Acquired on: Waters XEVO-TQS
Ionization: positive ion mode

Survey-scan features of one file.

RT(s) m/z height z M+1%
7 139.991 1.6e6 - -
8 139.095 2.2e6 - -
8 162.137 1.5e6 - -
9 163.673 3.4e6 - -
9 163.929 3.3e6 - -
9 163.609 2.7e6 - -
9 227.230 2.5e6 - -
9 110.741 1.9e6 - -
9 163.417 1.5e6 - -
9 260.897 1.2e6 - -
10 164.121 3.3e6 - -
10 163.481 2.4e6 - -
10 131.927 1.8e6 - -
10 172.762 1.7e6 - -
11 229.150 2.9e6 - -
11 160.153 2.3e6 - -
11 161.625 1.8e6 - -
11 180.314 1.3e6 - -
12 146.648 2.3e6 - -
12 176.218 1.6e6 - -
13 159.769 2.4e6 - -
14 161.369 2.4e6 - -
14 117.973 1.9e6 - -
14 183.899 1.4e6 - -
15 174.042 2.4e6 - -
15 175.322 2.0e6 - -
15 177.626 1.5e6 - -
16 192.219 2.8e6 - -
16 192.283 2.5e6 - -
16 163.289 2.1e6 - -
16 173.530 2.0e6 - -
16 139.799 1.7e6 - -
16 184.091 1.6e6 - -
17 227.102 2.7e6 - -
17 194.588 2.4e6 - -
17 191.515 2.3e6 - -
17 256.545 2.2e6 - -
17 98.324 2.0e6 - -
17 159.513 2.0e6 - -
17 177.946 1.8e6 - -
17 162.393 1.8e6 - -
17 118.998 1.8e6 - -
17 256.993 1.7e6 - -
17 131.927 1.6e6 - -
17 162.265 1.3e6 - -
17 141.783 1.3e6 - -
18 217.181 3.5e6 - -
18 195.100 3.3e6 - -
18 216.925 3.1e6 - -
18 195.228 2.8e6 - -
18 217.245 2.8e6 - -
18 194.908 2.7e6 - -
18 194.652 2.6e6 - -
18 180.570 2.3e6 - -
18 217.309 2.3e6 - -
18 194.844 2.2e6 - -
18 195.164 1.8e6 - -
18 184.155 1.6e6 - -
19 161.753 2.4e6 - -
19 174.234 1.9e6 - -
19 178.074 1.8e6 - -
19 161.945 1.8e6 - -
19 178.970 1.4e6 - -
20 122.070 2.4e6 - -
20 142.487 2.0e6 - -
20 138.711 1.8e6 - -
20 226.590 1.7e6 - -
20 114.837 1.5e6 - -
21 173.914 2.5e6 - -
21 177.882 2.1e6 - -
21 132.375 2.0e6 - -
21 217.629 1.7e6 - -
22 191.451 2.6e6 - -
22 217.885 1.9e6 - -
22 139.159 1.9e6 - -
23 218.205 1.4e6 - -
23 183.963 1.3e6 - -
24 150.360 1.8e6 - -
24 131.607 1.8e6 - -
25 175.514 3.1e6 - -
25 139.095 2.4e6 - -
25 177.818 2.2e6 - -
25 174.362 2.2e6 - -
25 131.991 1.8e6 - -
26 118.870 2.5e6 - -
26 133.847 1.5e6 - -
26 116.053 1.3e6 - -
27 256.353 1.8e6 - -
28 256.737 2.7e6 - -
28 125.142 2.6e6 - -
28 173.978 2.4e6 - -
28 178.906 2.1e6 - -
28 142.679 2.0e6 - -
28 143.191 1.8e6 - -
28 238.943 1.8e6 - -
29 238.687 3.1e6 - -
29 110.677 2.4e6 - -
29 179.098 2.1e6 - -
29 238.623 2.0e6 - -
29 161.497 2.0e6 - -
